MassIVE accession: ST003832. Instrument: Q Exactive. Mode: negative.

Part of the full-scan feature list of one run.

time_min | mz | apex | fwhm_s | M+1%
5.82 | 400.034 | 1.7e5 | 30 | -
5.82 | 159.030 | 1.6e5 | 30 | -
5.82 | 232.047 | 1.0e5 | 20 | -
5.82 | 394.053 | 7.0e4 | 12 | -
5.82 | 417.061 | 6.7e4 | 12 | -
5.82 | 268.047 | 6.4e4 | 4 | -
5.82 | 238.979 | 6.0e4 | 9 | -
5.82 | 400.046 | 5.4e4 | 7 | -
5.82 | 227.020 | 5.3e4 | 4 | -
5.82 | 111.040 | 5.1e4 | 7 | -
5.84 | 124.988 | 5.7e5 | 9 | -
5.84 | 216.015 | 5.7e5 | 40 | -
5.84 | 72.993 | 4.3e5 | 13 | -
5.84 | 147.947 | 3.5e5 | 97 | -
5.84 | 141.020 | 2.9e5 | 22 | -
5.84 | 191.091 | 2.5e5 | 6 | -
5.84 | 94.030 | 1.8e5 | 25 | -
5.84 | 335.027 | 1.6e5 | 16 | -
5.84 | 194.992 | 1.1e5 | 15 | -
5.84 | 223.035 | 9.5e4 | 9 | -
5.84 | 87.045 | 8.8e4 | 18 | -
5.84 | 582.064 | 7.6e4 | 12 | -
5.84 | 406.081 | 4.8e4 | 13 | -
5.84 | 418.067 | 4.8e4 | 3 | -
5.84 | 486.024 | 4.7e4 | 4 | -
5.86 | 390.073 | 1.4e5 | 29 | -
5.86 | 294.047 | 6.4e4 | 34 | -
5.86 | 377.036 | 5.1e4 | 7 | -
5.87 | 100.004 | 6.3e5 | 43 | -
5.87 | 395.048 | 5.7e5 | 27 | -
5.87 | 349.059 | 5.5e5 | 24 | 14
5.87 | 349.031 | 4.5e5 | 18 | 15
5.87 | 431.069 | 3.8e5 | 21 | 17
5.87 | 191.029 | 3.6e5 | 7 | -
5.87 | 393.038 | 3.6e5 | 38 | 16
5.87 | 292.032 | 2.8e5 | 28 | -
5.87 | 351.022 | 2.7e5 | 25 | -
5.87 | 295.031 | 2.7e5 | 32 | 18
5.87 | 208.986 | 2.2e5 | 35 | -
5.87 | 319.031 | 2.1e5 | 24 | -
